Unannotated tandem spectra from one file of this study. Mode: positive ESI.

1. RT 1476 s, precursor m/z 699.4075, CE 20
• 57.0689,1
• 71.0846,2
• 87.0430,1
• 89.0589,7
• 133.0850,7
• 165.0899,2
• 177.1113,3
• 184.0726,7
• 264.2677,6
• 265.2709,1
• 291.2311,3
• 311.2940,4
• 317.2079,2
• 331.1873,2
• 341.3043,2
• 369.3511,11
• 370.3542,3
• 439.3412,14
• 440.3442,3
• 518.4929,3
• 519.4964,2
• 699.4073,100

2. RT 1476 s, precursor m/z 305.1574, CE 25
• 90.9768,1
• 305.1571,100

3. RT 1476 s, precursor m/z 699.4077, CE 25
• 57.0691,1
• 71.0847,1
• 89.0590,3
• 104.9997,1
• 133.0852,3
• 184.0725,2
• 252.2679,2
• 264.2681,14
• 265.2713,3
• 282.2784,1
• 311.2938,2
• 331.1873,6
• 369.3511,1
• 439.3409,1
• 518.4926,1
• 699.4074,100

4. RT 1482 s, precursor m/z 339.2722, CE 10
• 107.9668,2
• 125.9598,1
• 138.0052,1
• 190.9018,3
• 210.9052,1
• 256.8538,2
• 274.8650,7
• 275.8646,2
• 292.8363,5
• 292.8752,3
• 297.8422,2
• 297.8808,9
• 297.9437,4
• 298.8780,10
• 310.8476,1
• 315.8307,2
• 315.8522,7
• 315.8908,3
• 315.9556,1
• 316.8901,2
• 321.2607,2
• 339.2714,100

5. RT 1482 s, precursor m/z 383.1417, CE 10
• 73.0410,2
• 79.0931,1
• 80.9479,4
• 136.0482,4
• 159.0212,3
• 159.8588,2
• 178.2265,6
• 200.1533,2
• 201.0540,2
• 271.1462,5
• 314.8478,7
• 318.8867,3
• 327.0795,6
• 329.1264,2
• 336.8961,3
• 341.9010,5
• 342.1967,3
• 347.3363,2
• 359.7998,3
• 359.9127,10
• 360.9134,3
• 383.1417,100

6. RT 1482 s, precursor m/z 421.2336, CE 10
• 74.0238,1
• 102.9843,1
• 183.8050,1
• 216.9230,2
• 226.9520,2
• 239.1490,3
• 300.2200,1
• 324.1226,1
• 336.8950,1
• 339.6636,1
• 352.2016,1
• 380.2254,1
• 380.8176,2
• 421.2332,100

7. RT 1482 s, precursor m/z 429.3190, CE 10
• 61.0640,1
• 73.1069,1
• 103.0252,2
• 171.0529,2
• 173.0787,4
• 224.9923,2
• 228.9989,3
• 230.9937,3
• 357.4084,1
• 361.9131,2
• 429.3199,100

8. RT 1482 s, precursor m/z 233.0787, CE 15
• 52.0183,2
• 64.9094,2
• 80.0975,3
• 87.0038,2
• 95.9261,4
• 95.9627,3
• 96.9220,25
• 160.0587,2
• 173.0783,13
• 174.0623,4
• 175.1310,7
• 191.9697,33
• 191.9938,6
• 200.2067,4
• 202.9809,7
• 206.9753,8
• 209.9807,35
• 218.8623,3
• 233.0786,100

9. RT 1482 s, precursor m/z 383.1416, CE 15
• 80.9479,6
• 82.9452,2
• 90.9766,4
• 107.9668,2
• 159.0206,8
• 171.8529,2
• 175.1089,2
• 185.1884,2
• 235.9102,2
• 263.9946,2
• 271.1466,4
• 298.1185,3
• 314.8485,8
• 315.3695,2
• 318.8848,2
• 324.1029,2
• 327.0785,26
• 336.8957,9
• 337.8970,2
• 342.8733,2
• 359.9117,3
• 383.1417,100

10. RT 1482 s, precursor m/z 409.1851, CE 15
• 122.8641,2
• 190.8735,2
• 211.0622,2
• 246.8367,2
• 261.8104,2
• 317.7715,2
• 326.8005,2
• 330.3087,2
• 338.7456,2
• 344.7970,4
• 359.0741,2
• 362.8077,2
• 368.8642,2
• 373.1513,2
• 380.8034,2
• 409.1837,100

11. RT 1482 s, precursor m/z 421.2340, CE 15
• 53.9616,2
• 80.0696,1
• 80.9480,2
• 89.0596,2
• 102.9419,2
• 133.0856,2
• 144.1666,2
• 154.1250,2
• 161.0045,2
• 172.2053,2
• 177.1115,2
• 178.2254,3
• 216.8373,2
• 216.9223,2
• 226.9510,2
• 239.1494,5
• 285.0891,2
• 285.6848,2
• 355.2184,2
• 365.7528,2
• 366.8276,2
• 421.2333,100

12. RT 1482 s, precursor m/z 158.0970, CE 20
• 75.9356,14
• 93.9462,20
• 111.9568,9
• 115.9644,6
• 116.9622,100
• 134.9727,60
• 158.0966,72

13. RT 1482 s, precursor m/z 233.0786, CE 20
• 58.9999,3
• 86.9624,3
• 96.9218,9
• 163.0278,5
• 174.8806,3
• 181.0382,5
• 204.0548,5
• 207.0542,6
• 215.0892,10
• 233.0789,100

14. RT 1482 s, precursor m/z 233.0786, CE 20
• 96.9218,6
• 119.0016,4
• 119.8487,3
• 163.0276,13
• 175.1308,4
• 178.2256,10
• 189.0433,9
• 194.9107,4
• 205.0386,4
• 207.0546,8
• 215.0888,6
• 233.0791,100

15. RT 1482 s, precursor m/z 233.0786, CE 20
• 60.9421,5
• 93.9032,3
• 163.0279,5
• 178.2147,10
• 188.0868,5
• 206.8474,5
• 207.0542,12
• 215.0888,7
• 233.0789,100

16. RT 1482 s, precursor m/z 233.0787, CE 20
• 60.0076,2
• 96.9219,8
• 98.1085,2
• 124.9966,4
• 140.9443,3
• 141.0581,4
• 161.2117,3
• 163.0280,5
• 175.1313,5
• 181.0389,6
• 198.0134,4
• 204.0539,5
• 207.0543,11
• 215.0892,10
• 229.2262,3
• 230.0690,3
• 233.0789,100

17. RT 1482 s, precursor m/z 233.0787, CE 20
• 53.9989,1
• 58.0234,2
• 60.0426,1
• 61.8946,1
• 91.9332,2
• 96.9218,5
• 163.0277,3
• 171.1211,2
• 175.1311,5
• 181.0383,4
• 204.0548,4
• 207.0543,12
• 209.9786,3
• 212.9213,3
• 215.0893,10
• 230.0699,4
• 233.0788,100

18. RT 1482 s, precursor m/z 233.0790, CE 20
• 58.0852,2
• 59.0841,2
• 84.0947,2
• 84.9600,3
• 112.8795,2
• 153.0289,5
• 163.0279,6
• 175.1421,3
• 187.1123,3
• 205.0607,4
• 207.0546,6
• 210.8992,5
• 215.0894,7
• 233.0792,100

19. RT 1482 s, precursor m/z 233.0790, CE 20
• 84.9600,6
• 96.9220,15
• 116.9720,6
• 123.9412,5
• 145.0173,8
• 150.9361,8
• 163.0280,24
• 164.0006,8
• 168.9463,7
• 175.0339,5
• 175.1315,8
• 181.0384,5
• 182.0118,6
• 189.0439,18
• 194.0110,5
• 194.9113,12
• 203.0116,8
• 207.0541,13
• 209.9785,17
• 215.0894,8
• 216.0641,6
• 233.0796,100

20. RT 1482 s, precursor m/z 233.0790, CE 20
• 51.8974,5
• 84.9597,11
• 96.9218,14
• 97.0434,5
• 119.0017,8
• 145.0174,9
• 150.9356,9
• 151.0323,8
• 163.0281,27
• 174.1276,8
• 175.1311,15
• 182.0113,6
• 189.0436,22
• 194.9112,18
• 203.0113,6
• 207.0542,25
• 209.8761,5
• 209.9784,15
• 212.9220,9
• 215.0891,12
• 216.0631,11
• 233.0797,100

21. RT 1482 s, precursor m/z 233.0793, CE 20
• 69.0674,2
• 140.0557,3
• 153.0292,4
• 153.0741,4
• 160.0176,3
• 163.0282,5
• 187.8833,4
• 187.9376,3
• 189.0441,3
• 207.9447,3
• 210.8994,14
• 215.0901,4
• 233.0792,100

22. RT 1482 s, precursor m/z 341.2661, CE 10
• 300.8778,1
• 341.2660,100

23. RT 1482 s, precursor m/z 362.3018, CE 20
• 90.9765,3
• 105.1143,1
• 115.0035,3
• 141.9234,2
• 189.1520,2
• 225.2186,3
• 245.7965,2
• 333.7594,1
• 346.1556,2
• 362.3032,100

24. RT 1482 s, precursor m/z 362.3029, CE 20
• 74.9958,1
• 80.9481,2
• 90.9767,2
• 157.9014,1
• 158.9641,3
• 190.9254,1
• 247.2952,1
• 308.8446,1
• 341.3557,1
• 352.1784,1
• 362.3031,100

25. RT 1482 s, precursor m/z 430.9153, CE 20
• 80.9480,4
• 90.9766,11
• 158.9644,25
• 173.0786,5
• 226.9516,100
• 226.9975,6
• 228.9982,5
• 294.9856,5

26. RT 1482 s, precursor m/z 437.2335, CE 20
• 74.0315,1
• 80.9477,2
• 96.0548,2
• 109.9252,2
• 127.9897,2
• 178.2246,5
• 216.9237,2
• 220.9351,2
• 230.1025,2
• 233.8759,1
• 288.1541,2
• 372.1236,1
• 396.4192,2
• 411.1727,2
• 437.2358,100

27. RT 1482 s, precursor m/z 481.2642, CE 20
• 80.9479,4
• 110.9583,3
• 129.8811,4
• 163.1876,4
• 231.0802,5
• 276.2282,5
• 367.7301,5
• 393.3762,5
• 405.2544,4
• 481.2632,100

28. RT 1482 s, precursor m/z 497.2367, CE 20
• 57.0390,2
• 62.9917,3
• 112.1365,3
• 133.0863,5
• 318.6579,3
• 433.8308,4
• 441.2115,8
• 494.5995,3
• 497.2370,100

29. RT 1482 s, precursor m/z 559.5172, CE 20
• 54.9689,4
• 80.9818,2
• 109.0319,4
• 139.1812,3
• 145.0432,2
• 208.0483,3
• 219.1323,5
• 240.9653,4
• 280.1830,4
• 357.9745,4
• 400.2234,3
• 559.5170,100

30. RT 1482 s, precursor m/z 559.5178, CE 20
• 90.0720,4
• 114.9753,4
• 140.1471,2
• 306.6910,4
• 330.3541,4
• 530.9486,4
• 559.5176,100

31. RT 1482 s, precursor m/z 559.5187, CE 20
• 75.0450,4
• 87.9695,4
• 108.9734,3
• 127.8405,4
• 147.9269,4
• 168.9448,2
• 282.2616,4
• 332.9825,4
• 374.0193,4
• 407.6695,4
• 496.2508,4
• 532.1689,2
• 559.5194,100

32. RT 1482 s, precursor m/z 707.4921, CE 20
• 52.9768,3
• 98.9178,5
• 161.8189,7
• 162.9037,7
• 207.0219,6
• 275.1702,4
• 277.8393,7
• 297.7418,5
• 304.1682,5
• 433.0781,6
• 707.4935,100

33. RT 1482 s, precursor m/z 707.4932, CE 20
• 69.9131,5
• 324.8398,7
• 326.1096,7
• 396.1314,7
• 420.1361,7
• 459.8335,7
• 582.5997,7
• 669.5839,7
• 707.4926,100

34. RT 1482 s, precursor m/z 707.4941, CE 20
• 100.9229,6
• 136.8990,6
• 155.9454,5
• 332.2129,5
• 387.3791,6
• 446.2536,7
• 459.7810,6
• 487.8402,5
• 492.8092,6
• 527.8469,6
• 557.9616,4
• 568.0701,5
• 618.9089,4
• 620.5344,6
• 651.7584,6
• 695.2294,6
• 707.4924,100

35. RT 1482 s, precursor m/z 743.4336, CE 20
• 71.0844,3
• 85.1000,3
• 87.0429,3
• 89.0589,17
• 131.0691,2
• 133.0851,16
• 165.0899,2
• 177.1114,6
• 184.0725,21
• 221.1369,2
• 283.2627,2
• 286.9896,7
• 291.2312,5
• 311.2937,8
• 341.3032,1
• 369.3512,8
• 370.3539,3
• 373.1979,4
• 374.2009,2
• 375.2134,5
• 417.3723,2
• 743.4335,100

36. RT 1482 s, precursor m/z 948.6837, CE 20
• 59.0494,5
• 101.0601,100

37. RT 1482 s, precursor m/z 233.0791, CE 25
• 56.9649,15
• 84.9600,30
• 96.9220,9
• 139.9880,7
• 151.0325,8
• 160.0285,9
• 163.0278,17
• 174.1278,8
• 175.1313,10
• 181.0388,12
• 182.0110,8
• 186.0439,8
• 191.9627,10
• 194.9114,8
• 203.0116,5
• 204.0546,12
• 207.0542,25
• 212.9223,13
• 213.9198,6
• 215.0906,5
• 230.0706,10
• 233.0794,100

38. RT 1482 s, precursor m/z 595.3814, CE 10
• 595.3813,100

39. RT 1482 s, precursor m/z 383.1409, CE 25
• 57.0699,5
• 80.9481,10
• 90.9766,6
• 159.0208,13
• 178.2260,7
• 184.8890,7
• 308.9007,6
• 327.0785,100
• 336.8957,9
• 383.1418,25

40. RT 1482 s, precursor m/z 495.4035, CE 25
• 57.9088,6
• 63.9714,5
• 80.9478,7
• 102.0677,6
• 110.1159,4
• 154.0498,6
• 172.2222,6
• 209.1729,6
• 233.9104,5
• 250.2857,4
• 253.7691,5
• 269.8456,6
• 277.0783,6
• 279.0860,6
• 291.8031,6
• 304.8997,4
• 318.7925,7
• 327.0787,6
• 336.2753,6
• 363.7893,7
• 439.2057,6
• 495.4030,100

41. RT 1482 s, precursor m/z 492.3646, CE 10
• 384.2351,22
• 384.7374,8
• 392.7486,100
• 393.2502,39
• 393.7514,8
• 483.8511,4
• 492.3636,33

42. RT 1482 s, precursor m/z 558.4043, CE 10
• 450.2751,11
• 458.7884,100
• 459.2902,53
• 459.7917,10
• 558.4034,92

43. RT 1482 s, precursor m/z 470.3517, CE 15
• 89.0596,5
• 133.0856,9
• 173.0783,5
• 177.1119,6
• 178.2260,4
• 199.1253,4
• 221.1383,8
• 362.2223,100
• 362.7242,35
• 370.7354,68
• 371.2374,21

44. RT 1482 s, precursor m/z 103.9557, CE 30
• 58.0653,6
• 62.9292,100
• 75.0999,5

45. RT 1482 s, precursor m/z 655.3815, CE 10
• 529.3731,1
• 655.3813,100

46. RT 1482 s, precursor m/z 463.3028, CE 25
• 463.3029,100

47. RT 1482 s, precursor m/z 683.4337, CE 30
• 89.0585,1
• 264.2677,2
• 355.0691,1
• 359.0276,2
• 683.4336,100

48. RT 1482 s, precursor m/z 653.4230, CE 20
• 652.5372,1
• 653.4242,100
• 653.5527,1

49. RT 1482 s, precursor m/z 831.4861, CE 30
• 57.0690,5
• 71.0846,7
• 73.0459,11
• 81.0690,5
• 89.0589,15
• 91.0565,10
• 95.0846,6
• 133.0850,7
• 149.0440,12
• 167.0546,8
• 184.0726,55
• 221.0836,14
• 225.0421,10
• 239.0942,15
• 281.0504,9
• 283.0182,36
• 285.0090,15
• 299.0610,24
• 311.2938,14
• 355.0693,32
• 359.0279,10
• 831.4858,100

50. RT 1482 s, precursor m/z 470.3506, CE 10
• 362.2222,31
• 362.7239,9
• 370.7356,100
• 371.2372,29
• 470.3506,23

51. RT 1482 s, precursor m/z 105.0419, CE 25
• 64.0160,100
• 95.0489,20
• 105.0443,12

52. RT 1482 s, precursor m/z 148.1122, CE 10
• 84.0809,2
• 105.9540,15
• 106.9573,9
• 121.9727,3
• 123.9646,43
• 124.9678,35
• 145.0457,2
• 148.1122,100

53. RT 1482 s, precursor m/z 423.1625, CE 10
• 195.1222,1
• 239.1485,3
• 297.1693,1
• 377.3260,1
• 407.3365,3
• 423.1628,100

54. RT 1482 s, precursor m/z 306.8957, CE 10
• 90.9770,82
• 158.9646,21
• 216.8999,22
• 238.9079,100
• 242.8686,29
• 260.8766,11
• 260.8898,60
• 265.8660,10
• 265.8891,40
• 278.8990,14
• 283.8774,35
• 283.9006,29
• 306.8948,39

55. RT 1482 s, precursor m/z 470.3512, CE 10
• 173.0780,4
• 362.2220,46
• 362.7238,14
• 370.7353,100
• 371.2370,27
• 470.3506,21

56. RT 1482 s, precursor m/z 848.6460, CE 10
• 89.0550,1
• 117.0863,1
• 133.0816,2
• 175.1286,1
• 177.1080,1
• 221.1345,1
• 233.1709,1
• 705.4768,3
• 831.6177,7
• 832.6224,1
• 848.6443,100

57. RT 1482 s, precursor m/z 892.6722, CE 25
• 57.0648,8
• 71.0806,27
• 85.0963,19
• 87.0392,18
• 89.0548,100
• 131.0656,9
• 133.0812,92
• 147.0759,5
• 149.0915,4
• 165.0865,6
• 175.0921,6
• 177.1077,28
• 209.1130,6
• 221.1342,5
• 247.2016,5
• 273.2174,8
• 275.2331,5
• 283.2593,5
• 289.2487,6
• 291.2280,17
• 417.3695,19

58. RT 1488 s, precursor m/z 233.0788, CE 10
• 61.9705,5
• 149.9849,3
• 182.8171,4
• 188.8425,3
• 201.1104,4
• 208.0430,5
• 209.9787,6
• 233.0790,100

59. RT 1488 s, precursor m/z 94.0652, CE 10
• 93.0449,1
• 93.0575,3
• 93.0700,1
• 94.0290,1
• 94.0403,1
• 94.0652,100

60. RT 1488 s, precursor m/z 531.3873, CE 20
• 531.3874,100

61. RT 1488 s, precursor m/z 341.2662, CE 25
• 341.2661,100

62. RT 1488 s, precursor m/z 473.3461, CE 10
• 57.9884,2
• 58.0101,2
• 62.8863,2
• 84.0950,1
• 140.1592,2
• 282.1072,2
• 314.8141,2
• 324.7902,2
• 394.2876,2
• 410.1701,2
• 411.2407,1
• 473.3462,100

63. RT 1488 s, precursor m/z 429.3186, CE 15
• 429.3183,100

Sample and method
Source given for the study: Homo sapiens
Title: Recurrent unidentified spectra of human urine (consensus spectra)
